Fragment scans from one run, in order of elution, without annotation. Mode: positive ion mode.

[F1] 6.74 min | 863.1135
mz | norm. int.
186.123 | 1000
273.188 | 735
244.164 | 710
117.087 | 683
215.144 | 606
302.207 | 586
447.294 | 571
679.460 | 509
175.130 | 492
563.377 | 478
621.419 | 453
737.500 | 450
101.091 | 403
331.228 | 367
795.541 | 365
157.101 | 364
859.080 | 359
99.076 | 359
389.256 | 359
360.251 | 357
505.339 | 341
157.119 | 311

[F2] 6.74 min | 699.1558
mz | norm. int.
247.829 | 1000
409.269 | 795
117.085 | 772
248.160 | 696
438.281 | 678
696.474 | 678
233.175 | 648
389.251 | 639
99.076 | 634
525.356 | 558
380.247 | 478
554.375 | 478
186.123 | 460
409.776 | 442
175.128 | 437
325.220 | 437
679.451 | 433
206.143 | 424
380.746 | 411
313.195 | 406
273.183 | 397
291.219 | 388

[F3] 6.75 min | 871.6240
mz | norm. int.
871.625 | 1000
215.146 | 375
679.463 | 373
621.420 | 331
505.330 | 291
331.208 | 289
737.498 | 270
795.547 | 241
447.297 | 236
175.132 | 231
186.125 | 220
389.260 | 220
563.375 | 205
853.580 | 184
870.094 | 173
506.344 | 155
622.418 | 144
418.299 | 123
87.039 | 118
864.163 | 118
233.171 | 116
371.243 | 116

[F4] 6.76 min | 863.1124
mz | norm. int.
273.187 | 1000
186.122 | 797
244.166 | 739
215.143 | 721
117.088 | 707
302.207 | 705
175.130 | 650
331.228 | 456
563.376 | 441
679.461 | 435
505.333 | 412
447.290 | 399
621.417 | 396
233.173 | 379
737.499 | 368
101.092 | 363
302.709 | 335
389.261 | 307
795.541 | 282
360.251 | 261
853.589 | 260
157.118 | 255

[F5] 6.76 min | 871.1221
mz | norm. int.
871.126 | 1000
117.086 | 669
186.122 | 566
679.470 | 503
447.297 | 493
863.105 | 411
563.384 | 404
233.175 | 401
215.145 | 387
157.118 | 348
175.131 | 344
389.256 | 314
87.038 | 305
390.253 | 301
157.100 | 245
505.347 | 238
273.186 | 235
302.217 | 235
81.025 | 232
738.498 | 222
680.465 | 219
244.161 | 209

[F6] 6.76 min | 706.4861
mz | norm. int.
706.486 | 1000
365.138 | 651
117.087 | 212
366.137 | 176
233.175 | 115
175.130 | 72
563.378 | 59
108.081 | 54
224.168 | 51
101.090 | 49
291.215 | 47
704.835 | 46
203.091 | 41
383.258 | 41
247.832 | 39
325.217 | 38
496.843 | 38
99.075 | 36
155.077 | 35
554.382 | 35
157.123 | 35
204.153 | 35

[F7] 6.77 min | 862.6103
mz | norm. int.
273.187 | 1000
244.166 | 989
186.123 | 833
215.145 | 815
117.088 | 767
302.207 | 747
621.422 | 571
447.296 | 560
233.175 | 553
737.503 | 509
175.130 | 470
331.230 | 439
679.459 | 418
563.379 | 415
505.337 | 397
99.076 | 397
101.092 | 391
302.706 | 361
157.100 | 322
859.080 | 312
360.251 | 308
235.160 | 299

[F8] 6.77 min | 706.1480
mz | norm. int.
706.151 | 1000
365.135 | 934
117.088 | 123
366.141 | 85
704.494 | 84
233.175 | 84
87.038 | 82
99.073 | 75
137.103 | 65
175.129 | 57
447.292 | 57
563.387 | 54
325.223 | 48
505.342 | 45
115.070 | 44
313.196 | 43
409.273 | 40
389.249 | 38
597.308 | 38
380.246 | 37
438.298 | 37
703.507 | 37

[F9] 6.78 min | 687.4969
mz | norm. int.
117.088 | 1000
175.132 | 821
108.082 | 611
233.174 | 447
166.127 | 372
115.071 | 328
137.103 | 309
99.077 | 269
291.216 | 225
87.039 | 223
101.092 | 195
215.151 | 142
157.121 | 130
173.152 | 122
563.378 | 116
195.147 | 112
262.194 | 112
204.150 | 99
244.167 | 86
685.441 | 86
367.273 | 83
234.178 | 79

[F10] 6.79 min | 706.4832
mz | norm. int.
706.485 | 1000
365.137 | 606
366.139 | 108
117.088 | 85
115.072 | 70
99.076 | 61
467.308 | 48
108.082 | 46
175.130 | 45
438.293 | 43
157.119 | 40
496.327 | 40
367.273 | 39
679.459 | 39
166.127 | 36
467.817 | 35
244.164 | 35
247.829 | 33
407.301 | 32
291.214 | 30
704.842 | 30
186.119 | 28

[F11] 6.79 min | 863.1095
mz | norm. int.
175.132 | 1000
186.123 | 900
273.186 | 894
244.166 | 809
505.334 | 651
389.250 | 643
621.420 | 640
679.456 | 636
563.378 | 631
117.087 | 628
215.143 | 626
331.226 | 626
302.206 | 573
447.294 | 536
795.550 | 523
157.120 | 522
99.077 | 472
737.505 | 444
233.176 | 422
206.138 | 410
115.072 | 369
853.592 | 330

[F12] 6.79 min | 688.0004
mz | norm. int.
117.087 | 1000
175.132 | 840
108.081 | 637
233.175 | 542
166.125 | 503
137.104 | 337
115.072 | 302
99.076 | 294
87.039 | 261
195.147 | 250
157.120 | 247
215.149 | 188
291.218 | 160
115.110 | 150
214.155 | 150
159.135 | 109
186.120 | 109
101.093 | 106
224.171 | 104
685.436 | 95
204.151 | 94
349.259 | 92

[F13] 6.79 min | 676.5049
mz | norm. int.
365.137 | 1000
337.105 | 536
366.136 | 146
338.110 | 57
117.085 | 52
173.150 | 49
175.130 | 45
233.174 | 38
349.262 | 30
291.213 | 26
115.107 | 25
323.933 | 24
389.246 | 23
323.252 | 21
195.134 | 21
176.142 | 20
154.049 | 20
674.125 | 18
634.609 | 18
212.107 | 17
213.155 | 16
88.043 | 15

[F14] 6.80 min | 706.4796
mz | norm. int.
706.484 | 1000
365.136 | 551
175.131 | 108
366.137 | 106
117.086 | 104
233.173 | 86
247.830 | 58
99.075 | 56
157.116 | 48
704.826 | 47
496.327 | 43
186.120 | 40
108.081 | 39
302.708 | 36
704.492 | 35
286.862 | 34
252.148 | 34
137.100 | 33
193.775 | 32
679.456 | 28
215.146 | 28
232.114 | 27

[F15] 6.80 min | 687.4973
mz | norm. int.
117.088 | 1000
175.131 | 916
233.174 | 562
108.082 | 509
137.105 | 464
166.126 | 463
99.075 | 365
115.070 | 354
291.214 | 259
87.040 | 245
176.135 | 196
173.151 | 181
195.147 | 160
204.152 | 159
214.155 | 157
186.123 | 155
685.442 | 140
101.094 | 132
118.091 | 113
243.174 | 105
173.114 | 100
349.261 | 100

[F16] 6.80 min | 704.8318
mz | norm. int.
365.135 | 1000
175.129 | 132
438.295 | 94
366.134 | 85
117.089 | 83
108.082 | 80
87.040 | 71
101.090 | 68
204.153 | 64
233.109 | 64
337.107 | 64
701.504 | 61
176.136 | 59
704.836 | 59
227.198 | 56
261.137 | 54
291.214 | 53
99.078 | 51
290.156 | 50
233.176 | 49
251.182 | 49
283.259 | 49

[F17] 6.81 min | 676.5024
mz | norm. int.
365.137 | 1000
337.105 | 438
366.141 | 150
117.088 | 93
173.156 | 58
233.176 | 45
338.103 | 36
115.109 | 26
291.216 | 25
137.106 | 23
175.132 | 20
431.325 | 18
203.160 | 16
213.149 | 16
368.758 | 16
203.089 | 15
336.059 | 15
597.136 | 15
97.065 | 14
115.072 | 14
356.214 | 14
612.408 | 14

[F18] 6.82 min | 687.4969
mz | norm. int.
117.087 | 1000
175.131 | 916
108.082 | 656
233.174 | 480
166.125 | 357
137.105 | 357
115.072 | 317
157.121 | 281
99.077 | 237
87.040 | 226
195.145 | 224
215.149 | 172
291.214 | 160
101.091 | 145
204.154 | 144
173.114 | 133
349.260 | 119
367.265 | 101
173.151 | 83
185.136 | 79
118.089 | 78
231.161 | 73

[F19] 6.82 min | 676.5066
mz | norm. int.
365.135 | 1000
337.105 | 285
366.139 | 103
117.087 | 55
173.152 | 33
175.132 | 27
115.106 | 25
367.140 | 25
108.081 | 21
176.133 | 20
87.039 | 18
166.128 | 15
661.446 | 15
192.777 | 15
251.190 | 15
195.803 | 14
407.369 | 13
95.025 | 12
555.433 | 12
309.178 | 12
621.617 | 12
673.488 | 12

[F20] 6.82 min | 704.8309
mz | norm. int.
365.137 | 1000
175.134 | 215
366.139 | 188
117.088 | 141
233.173 | 133
283.261 | 103
115.070 | 102
302.207 | 92
186.118 | 90
137.104 | 81
291.221 | 78
704.832 | 73
108.080 | 67
438.288 | 60
701.500 | 60
467.320 | 59
351.230 | 57
409.267 | 57
157.123 | 55
286.866 | 55
363.921 | 52
597.308 | 52

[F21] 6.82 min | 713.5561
mz | norm. int.
713.555 | 1000
710.799 | 351
117.090 | 348
711.574 | 324
175.132 | 234
505.332 | 173
711.472 | 169
710.465 | 163
108.083 | 128
157.115 | 125
679.466 | 125
621.420 | 124
101.089 | 121
233.180 | 121
204.156 | 107
447.291 | 96
711.807 | 91
177.115 | 86
563.377 | 86
679.426 | 86
711.126 | 85
317.891 | 82

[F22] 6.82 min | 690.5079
mz | norm. int.
117.087 | 1000
175.132 | 734
108.081 | 718
233.175 | 715
215.151 | 690
137.104 | 614
195.148 | 576
447.292 | 532
115.070 | 370
166.127 | 361
99.077 | 346
291.216 | 343
505.339 | 324
244.164 | 320
273.191 | 276
224.168 | 265
195.802 | 254
679.465 | 246
429.278 | 219
157.122 | 205
227.201 | 203
621.414 | 189

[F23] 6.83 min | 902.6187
mz | norm. int.
902.624 | 1000
900.637 | 138
899.657 | 106
899.128 | 94
563.389 | 81
215.143 | 72
900.144 | 72
847.811 | 68
901.083 | 68
337.104 | 60
853.628 | 59
157.121 | 50
255.200 | 50
131.067 | 47
224.173 | 47
523.415 | 47
101.101 | 46
295.160 | 44
559.263 | 44
564.409 | 44
563.895 | 43
116.077 | 38

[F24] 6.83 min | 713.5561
mz | norm. int.
713.554 | 1000
117.089 | 254
175.132 | 241
711.576 | 165
710.799 | 159
215.146 | 142
710.598 | 133
186.120 | 121
710.464 | 121
711.480 | 108
99.076 | 104
711.804 | 85
115.071 | 83
447.302 | 82
389.252 | 77
349.279 | 65
233.174 | 62
563.396 | 62
87.038 | 61
711.134 | 60
711.353 | 60
291.201 | 57

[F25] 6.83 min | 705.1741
mz | norm. int.
365.136 | 1000
117.086 | 228
366.141 | 214
99.076 | 124
175.130 | 123
232.110 | 121
233.171 | 99
108.081 | 88
389.251 | 83
137.106 | 82
157.116 | 75
166.125 | 73
87.038 | 65
233.119 | 65
174.074 | 63
175.089 | 57
348.205 | 52
262.132 | 52
291.220 | 51
415.243 | 50
635.316 | 50
115.073 | 47

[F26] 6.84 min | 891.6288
mz | norm. int.
888.100 | 1000
355.070 | 905
888.595 | 870
175.132 | 674
887.601 | 671
273.185 | 654
371.100 | 583
186.120 | 544
889.106 | 542
302.210 | 441
215.147 | 414
679.475 | 411
244.164 | 402
389.262 | 402
233.171 | 349
243.153 | 340
447.118 | 334
360.253 | 331
115.071 | 305
159.133 | 299
185.114 | 299
621.413 | 296

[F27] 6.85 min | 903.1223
mz | norm. int.
903.125 | 1000
901.612 | 694
900.148 | 153
901.159 | 105
900.637 | 97
99.077 | 47
901.063 | 44
186.120 | 43
280.221 | 43
892.682 | 41
297.039 | 39
263.140 | 36
291.211 | 35
175.120 | 33
899.953 | 33
564.349 | 32
505.873 | 31
899.673 | 31
507.352 | 30
418.284 | 29
680.460 | 28
348.247 | 27

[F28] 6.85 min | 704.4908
mz | norm. int.
365.136 | 1000
117.088 | 202
366.134 | 174
175.134 | 164
215.148 | 98
325.219 | 89
233.173 | 87
173.116 | 76
415.248 | 75
496.343 | 72
306.204 | 71
193.768 | 69
290.150 | 65
563.380 | 65
283.261 | 64
380.252 | 64
286.862 | 62
195.159 | 58
328.183 | 54
340.128 | 54
407.255 | 53
204.151 | 52

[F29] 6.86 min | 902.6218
mz | norm. int.
902.624 | 1000
900.135 | 80
900.643 | 77
117.088 | 59
175.130 | 37
899.682 | 33
206.135 | 32
679.470 | 28
197.114 | 27
899.917 | 27
87.042 | 26
899.103 | 25
231.123 | 24
233.176 | 22
255.156 | 22
621.418 | 22
99.075 | 21
331.207 | 19
447.286 | 19
101.095 | 19
622.422 | 19
643.447 | 18

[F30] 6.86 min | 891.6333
mz | norm. int.
888.103 | 1000
887.599 | 987
215.143 | 677
244.165 | 664
175.129 | 631
888.604 | 573
117.087 | 506
447.295 | 486
157.105 | 481
115.072 | 387
302.203 | 382
206.137 | 379
889.112 | 366
505.342 | 364
360.249 | 349
503.305 | 344
273.184 | 338
331.229 | 298
185.114 | 280
621.409 | 275
735.479 | 275
186.122 | 265

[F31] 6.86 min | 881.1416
mz | norm. int.
233.176 | 1000
108.083 | 493
195.147 | 469
291.216 | 398
175.133 | 384
117.088 | 341
217.101 | 307
166.124 | 232
115.078 | 220
425.304 | 215
87.039 | 210
329.737 | 200
349.261 | 191
159.134 | 184
157.120 | 179
173.120 | 174
204.155 | 172
176.137 | 167
137.103 | 150
196.154 | 142
879.637 | 135
737.499 | 126

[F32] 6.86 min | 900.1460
mz | norm. int.
737.500 | 1000
900.140 | 647
117.087 | 490
447.288 | 471
99.078 | 422
563.368 | 402
108.083 | 382
445.284 | 382
291.217 | 373
87.041 | 363
186.124 | 363
172.109 | 353
786.015 | 353
159.057 | 343
284.266 | 343
368.249 | 343
618.198 | 333
794.565 | 333
253.159 | 323
351.221 | 323
387.242 | 323
447.323 | 323

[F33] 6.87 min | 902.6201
mz | norm. int.
902.620 | 1000
900.649 | 96
900.142 | 55
899.647 | 53
175.130 | 21
679.453 | 17
101.091 | 13
157.101 | 13
505.336 | 13
302.713 | 12
293.201 | 11
563.383 | 11
81.026 | 10
117.090 | 10
389.272 | 10
273.186 | 10
447.270 | 10
844.948 | 9
900.066 | 9
302.213 | 9
896.852 | 9
99.074 | 8

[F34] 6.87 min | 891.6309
mz | norm. int.
888.101 | 1000
887.600 | 878
233.175 | 574
888.605 | 574
679.459 | 554
117.087 | 537
186.122 | 533
737.502 | 520
505.340 | 432
175.132 | 411
447.295 | 399
563.380 | 331
244.166 | 320
115.072 | 306
273.189 | 283
301.201 | 279
206.141 | 275
621.411 | 256
302.213 | 248
81.026 | 240
331.229 | 238
157.122 | 221

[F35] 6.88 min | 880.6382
mz | norm. int.
175.131 | 1000
117.088 | 978
233.173 | 717
166.126 | 580
137.105 | 525
262.194 | 465
157.121 | 455
291.219 | 452
87.039 | 403
115.070 | 385
204.150 | 347
108.080 | 305
159.136 | 305
349.255 | 305
309.225 | 292
320.234 | 272
425.308 | 252
195.146 | 215
224.170 | 205
101.091 | 200
599.439 | 188
289.205 | 182

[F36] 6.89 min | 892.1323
mz | norm. int.
117.088 | 1000
244.164 | 884
273.186 | 860
302.209 | 842
888.098 | 778
186.124 | 711
888.603 | 657
175.130 | 614
101.092 | 558
331.225 | 540
679.462 | 514
215.144 | 513
360.254 | 453
447.294 | 434
233.175 | 422
505.333 | 334
737.497 | 334
206.135 | 326
389.256 | 292
418.292 | 289
887.593 | 289
795.532 | 286

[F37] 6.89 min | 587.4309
mz | norm. int.
117.087 | 1000
233.172 | 735
108.082 | 645
175.131 | 620
166.125 | 322
558.013 | 317
137.104 | 253
115.072 | 215
204.152 | 194
87.041 | 144
97.060 | 104
367.274 | 100
99.077 | 98
176.136 | 98
195.146 | 96
217.101 | 90
465.358 | 81
284.149 | 79
299.169 | 79
157.123 | 77
194.110 | 73
280.088 | 73

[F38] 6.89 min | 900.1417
mz | norm. int.
900.150 | 1000
157.118 | 518
175.134 | 449
273.191 | 312
621.430 | 251
853.566 | 239
563.387 | 231
87.039 | 227
186.121 | 227
737.513 | 223
892.671 | 202
447.297 | 194
448.285 | 182
898.207 | 166
99.077 | 158
133.082 | 158
896.984 | 158
505.332 | 154
177.120 | 150
874.085 | 150
565.409 | 134
855.430 | 134

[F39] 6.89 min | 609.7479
mz | norm. int.
609.747 | 1000
87.040 | 157
186.123 | 134
563.373 | 129
261.133 | 117
279.226 | 109
181.091 | 106
233.127 | 106
447.288 | 106
337.098 | 100
365.129 | 98
175.137 | 96
292.158 | 94
351.216 | 90
248.174 | 86
291.178 | 77
597.310 | 77
117.088 | 73
247.823 | 73
331.220 | 73
234.110 | 71
194.110 | 69

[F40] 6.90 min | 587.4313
mz | norm. int.
117.087 | 1000
108.081 | 820
175.132 | 592
137.102 | 444
233.173 | 347
195.149 | 335
115.072 | 333
558.018 | 221
483.356 | 195
87.038 | 177
291.219 | 162
157.121 | 158
204.150 | 156
101.092 | 151
367.265 | 144
176.133 | 138
541.402 | 95
166.128 | 83
309.229 | 76
99.076 | 74
584.542 | 71
101.051 | 68

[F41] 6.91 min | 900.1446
mz | norm. int.
900.143 | 1000
331.229 | 237
621.429 | 207
679.464 | 203
157.101 | 198
505.340 | 174
244.164 | 168
273.190 | 168
117.088 | 157
233.173 | 144
506.348 | 139
159.143 | 137
795.537 | 135
737.503 | 133
738.500 | 133
447.286 | 131
564.382 | 118
283.263 | 111
206.138 | 105
896.742 | 102
896.694 | 98
389.265 | 96

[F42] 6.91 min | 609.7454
mz | norm. int.
609.743 | 1000
117.086 | 200
175.143 | 107
357.202 | 89
87.039 | 75
99.076 | 74
545.394 | 74
157.119 | 72
203.094 | 72
244.166 | 71
174.064 | 66
247.825 | 63
249.062 | 63
247.045 | 62
175.821 | 57
271.148 | 57
487.331 | 57
194.106 | 56
108.082 | 54
267.172 | 54
546.015 | 54
313.292 | 53

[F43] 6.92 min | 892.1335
mz | norm. int.
244.166 | 1000
186.124 | 842
273.187 | 840
302.208 | 812
215.145 | 674
621.422 | 469
175.131 | 451
888.104 | 430
233.172 | 425
563.378 | 423
117.087 | 414
447.293 | 407
331.226 | 390
99.076 | 384
679.463 | 371
389.255 | 352
157.121 | 338
795.547 | 333
737.501 | 315
101.093 | 292
206.140 | 271
853.588 | 269

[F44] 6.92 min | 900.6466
mz | norm. int.
900.649 | 1000
186.121 | 536
505.337 | 435
273.193 | 429
621.418 | 429
737.505 | 408
331.230 | 304
795.549 | 271
302.204 | 244
679.467 | 226
897.686 | 223
853.589 | 217
215.144 | 214
233.173 | 211
854.596 | 208
389.250 | 197
206.139 | 191
81.026 | 179
447.287 | 179
898.669 | 176
899.143 | 173
273.694 | 152

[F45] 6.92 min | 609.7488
mz | norm. int.
609.748 | 1000
175.131 | 152
215.145 | 106
261.137 | 105
186.119 | 102
166.129 | 91
232.115 | 91
117.088 | 79
273.184 | 79
338.098 | 79
357.202 | 76
251.050 | 71
291.150 | 71
388.216 | 70
607.585 | 70
208.109 | 64
198.119 | 62
175.095 | 61
481.267 | 61
597.320 | 58
389.263 | 56
505.338 | 56

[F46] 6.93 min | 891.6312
mz | norm. int.
273.187 | 1000
186.122 | 850
244.166 | 814
302.207 | 796
331.228 | 668
215.145 | 652
101.092 | 497
447.296 | 497
563.377 | 490
175.132 | 488
621.423 | 452
117.087 | 427
737.501 | 413
159.136 | 380
505.334 | 375
679.465 | 369
360.253 | 369
233.174 | 365
331.729 | 341
99.075 | 309
389.257 | 297
853.582 | 297

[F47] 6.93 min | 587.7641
mz | norm. int.
117.086 | 1000
175.133 | 728
115.071 | 723
233.176 | 441
108.083 | 420
586.046 | 333
137.104 | 322
166.127 | 253
87.041 | 204
195.147 | 164
291.213 | 164
558.011 | 155
99.078 | 148
349.252 | 146
215.163 | 139
425.309 | 136
539.368 | 129
149.071 | 96
484.353 | 94
237.118 | 92
117.954 | 89
101.090 | 85

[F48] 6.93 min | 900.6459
mz | norm. int.
900.647 | 1000
621.415 | 491
273.190 | 360
679.463 | 302
563.370 | 287
157.103 | 237
186.124 | 237
331.226 | 232
891.638 | 222
389.248 | 208
505.338 | 201
795.554 | 191
737.498 | 179
215.140 | 174
117.086 | 172
175.127 | 135
302.213 | 135
233.174 | 128
447.309 | 106
796.544 | 106
99.077 | 104
680.452 | 104

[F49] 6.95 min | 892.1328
mz | norm. int.
273.186 | 1000
215.144 | 910
244.164 | 815
117.088 | 754
175.131 | 684
302.209 | 619
186.122 | 532
737.503 | 483
360.251 | 476
447.292 | 473
621.418 | 434
233.174 | 423
331.231 | 418
679.458 | 396
505.337 | 396
389.258 | 377
101.092 | 359
795.546 | 331
563.380 | 313
157.102 | 310
157.118 | 304
115.071 | 272

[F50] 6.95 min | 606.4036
mz | norm. int.
227.200 | 1000
174.072 | 652
193.773 | 626
319.178 | 609
117.088 | 583
324.289 | 574
445.261 | 574
604.479 | 565
438.779 | 557
204.091 | 496
349.693 | 487
603.453 | 478
213.120 | 469
233.106 | 461
323.303 | 461
603.504 | 461
472.278 | 452
175.070 | 443
213.791 | 435
365.136 | 409
357.199 | 400
137.104 | 383

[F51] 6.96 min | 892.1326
mz | norm. int.
273.187 | 1000
244.164 | 928
186.123 | 730
302.208 | 679
117.088 | 633
215.143 | 621
233.174 | 531
621.419 | 470
563.376 | 461
175.132 | 457
447.298 | 450
505.336 | 434
99.077 | 433
331.228 | 417
389.255 | 382
737.499 | 381
157.119 | 379
853.586 | 371
795.545 | 359
679.457 | 358
101.092 | 304
302.711 | 285

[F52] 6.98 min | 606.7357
mz | norm. int.
227.204 | 1000
194.107 | 808
155.074 | 794
261.134 | 788
108.084 | 726
213.782 | 699
365.131 | 671
117.088 | 623
328.179 | 534
174.070 | 527
214.118 | 486
203.089 | 479
193.770 | 459
175.136 | 452
495.258 | 425
99.074 | 411
115.071 | 397
213.119 | 397
262.128 | 329
357.707 | 329
157.122 | 322
348.195 | 322

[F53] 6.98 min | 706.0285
mz | norm. int.
365.135 | 1000
117.086 | 341
366.142 | 305
283.264 | 293
175.130 | 292
108.083 | 276
233.172 | 254
166.129 | 175
137.104 | 147
195.148 | 137
115.106 | 128
101.093 | 127
157.120 | 106
232.114 | 92
99.077 | 85
193.771 | 82
291.211 | 82
251.818 | 69
349.264 | 69
213.123 | 68
115.073 | 65
176.134 | 58

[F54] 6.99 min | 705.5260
mz | norm. int.
365.136 | 1000
117.085 | 255
173.151 | 171
175.130 | 170
233.173 | 136
366.138 | 106
283.258 | 101
291.213 | 85
213.789 | 81
349.265 | 76
137.104 | 72
157.119 | 63
99.076 | 62
213.121 | 54
159.136 | 51
101.092 | 46
290.150 | 45
87.037 | 44
108.080 | 44
224.168 | 44
367.266 | 43
193.774 | 42

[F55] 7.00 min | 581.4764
mz | norm. int.
581.474 | 1000
411.358 | 110
579.661 | 106
579.486 | 99
578.658 | 87
337.106 | 81
225.070 | 72
578.541 | 70
318.299 | 58
135.116 | 57
282.280 | 57
237.951 | 55
553.407 | 52
245.176 | 50
252.259 | 49
579.341 | 49
266.083 | 44
322.266 | 44
328.355 | 43
124.082 | 41
226.057 | 41
339.159 | 41

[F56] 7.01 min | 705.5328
mz | norm. int.
365.135 | 1000
175.131 | 346
366.139 | 254
117.087 | 200
233.177 | 190
166.127 | 167
157.121 | 162
99.075 | 126
115.073 | 109
108.081 | 105
101.091 | 94
173.152 | 93
283.266 | 92
291.215 | 90
137.105 | 82
261.133 | 79
155.075 | 71
262.132 | 53
703.502 | 51
87.040 | 51
367.134 | 50
115.107 | 48

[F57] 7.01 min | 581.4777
mz | norm. int.
581.477 | 1000
411.356 | 111
412.368 | 78
558.029 | 73
579.537 | 71
411.397 | 67
578.668 | 62
323.302 | 58
115.089 | 51
579.626 | 49
579.667 | 46
203.160 | 44
396.104 | 44
101.064 | 43
245.161 | 40
565.569 | 40
165.075 | 39
183.145 | 39
283.230 | 39
538.017 | 39
157.104 | 37
263.236 | 37

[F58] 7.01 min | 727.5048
mz | norm. int.
725.591 | 1000
727.511 | 994
725.484 | 323
724.825 | 275
725.823 | 262
664.458 | 208
665.468 | 184
725.149 | 173
686.414 | 130
175.138 | 115
99.076 | 102
608.408 | 100
724.433 | 95
725.032 | 89
725.691 | 89
117.088 | 87
337.103 | 87
553.338 | 87
724.227 | 76
139.110 | 74
607.404 | 74
157.124 | 71

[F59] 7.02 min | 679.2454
mz | norm. int.
365.136 | 1000
337.105 | 490
366.140 | 267
338.111 | 142
367.142 | 38
175.127 | 26
339.104 | 23
117.083 | 17
653.064 | 15
349.264 | 14
174.063 | 13
218.113 | 13
251.186 | 13
594.535 | 13
659.522 | 13
137.056 | 13
359.205 | 12
676.682 | 12
185.110 | 12
163.086 | 11
676.411 | 11
137.090 | 11

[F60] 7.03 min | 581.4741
mz | norm. int.
581.474 | 1000
411.362 | 226
578.670 | 180
267.158 | 110
579.655 | 73
245.225 | 67
395.371 | 61
578.448 | 59
558.043 | 53
577.869 | 51
291.151 | 48
411.312 | 48
439.717 | 45
161.131 | 43
331.159 | 43
107.081 | 41
143.106 | 41
210.089 | 40
215.121 | 40
299.298 | 40
324.270 | 40
521.312 | 40

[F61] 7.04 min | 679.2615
mz | norm. int.
365.136 | 1000
337.104 | 492
366.140 | 281
338.107 | 91
117.087 | 31
108.082 | 22
367.140 | 20
291.212 | 18
177.121 | 15
607.393 | 14
676.596 | 12
224.160 | 11
263.256 | 11
298.208 | 11
337.059 | 11
137.105 | 10
137.127 | 10

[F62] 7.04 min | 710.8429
mz | norm. int.
365.137 | 1000
366.140 | 299
175.131 | 182
707.481 | 116
707.147 | 97
706.821 | 92
233.173 | 85
563.379 | 77
87.042 | 74
115.073 | 65
186.118 | 59
99.076 | 56
117.092 | 55
271.150 | 53
708.611 | 51
108.083 | 49
367.190 | 48
215.148 | 47
366.284 | 47
539.378 | 47
291.213 | 44
231.196 | 43

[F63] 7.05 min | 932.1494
mz | norm. int.
932.141 | 1000
930.636 | 730
929.672 | 118
928.157 | 74
157.117 | 71
505.329 | 69
929.159 | 60
621.426 | 56
426.742 | 52
273.188 | 51
766.621 | 49
930.255 | 47
897.177 | 46
283.086 | 43
374.253 | 43
928.060 | 43
562.380 | 42
101.091 | 40
371.113 | 40
272.176 | 37
382.240 | 37
679.443 | 36

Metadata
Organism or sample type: Homo sapiens
Acquired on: maXis
Study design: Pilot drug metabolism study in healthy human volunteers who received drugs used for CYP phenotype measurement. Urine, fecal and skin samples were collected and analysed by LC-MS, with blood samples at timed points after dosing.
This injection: material: skin; clinical group: healthy
Data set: DrugMetabolism
